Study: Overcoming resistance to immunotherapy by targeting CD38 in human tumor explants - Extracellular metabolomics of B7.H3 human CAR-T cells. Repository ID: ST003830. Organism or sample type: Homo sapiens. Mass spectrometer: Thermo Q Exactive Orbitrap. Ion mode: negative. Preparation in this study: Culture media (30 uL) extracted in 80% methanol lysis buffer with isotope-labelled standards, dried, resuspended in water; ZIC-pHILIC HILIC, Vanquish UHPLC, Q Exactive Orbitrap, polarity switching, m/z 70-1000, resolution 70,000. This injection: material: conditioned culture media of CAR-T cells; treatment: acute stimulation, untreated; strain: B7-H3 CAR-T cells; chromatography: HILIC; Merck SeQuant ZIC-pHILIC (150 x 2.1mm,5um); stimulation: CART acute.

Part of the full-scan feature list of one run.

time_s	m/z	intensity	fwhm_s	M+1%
719	211.971	4.5e5	11	-
719	192.961	3.4e5	11	-
720	200.965	2.6e6	9	4
720	209.975	2.3e6	11	-
720	110.970	1.7e6	8	-
720	289.948	1.3e6	13	16
720	269.942	8.6e5	13	-
720	312.942	7.3e5	8	-
720	138.987	6.4e5	12	-
720	365.930	4.2e5	13	-
720	228.920	3.7e5	12	-
720	424.919	3.0e5	8	-
720	392.923	2.8e5	12	31
720	131.998	2.8e5	11	-
721	148.954	1.6e6	8	-
721	290.946	1.3e6	11	-
721	132.995	1.1e6	11	-
721	298.916	1.1e6	8	-
721	198.954	8.2e5	53	-
721	128.968	7.8e5	8	-
721	96.960	6.1e5	6	-
721	186.964	5.7e5	11	-
721	202.941	4.8e5	8	-
721	271.937	3.8e5	13	-
721	204.979	3.4e5	8	-
721	221.938	3.1e5	7	26
721	235.045	3.1e5	11	-
722	84.009	6.7e5	31	-
722	348.916	6.5e5	14	14
722	212.969	3.2e5	11	-
724	314.945	4.2e5	12	16
725	208.937	6.1e5	6	-
725	272.935	2.8e5	13	-
726	217.035	6.0e5	20	13
726	194.940	4.5e5	6	-
727	118.942	2.3e6	6	-
727	111.008	1.8e6	5	-
727	293.051	6.9e5	15	13
727	272.918	5.1e5	5	-
728	252.914	1.5e6	11	-
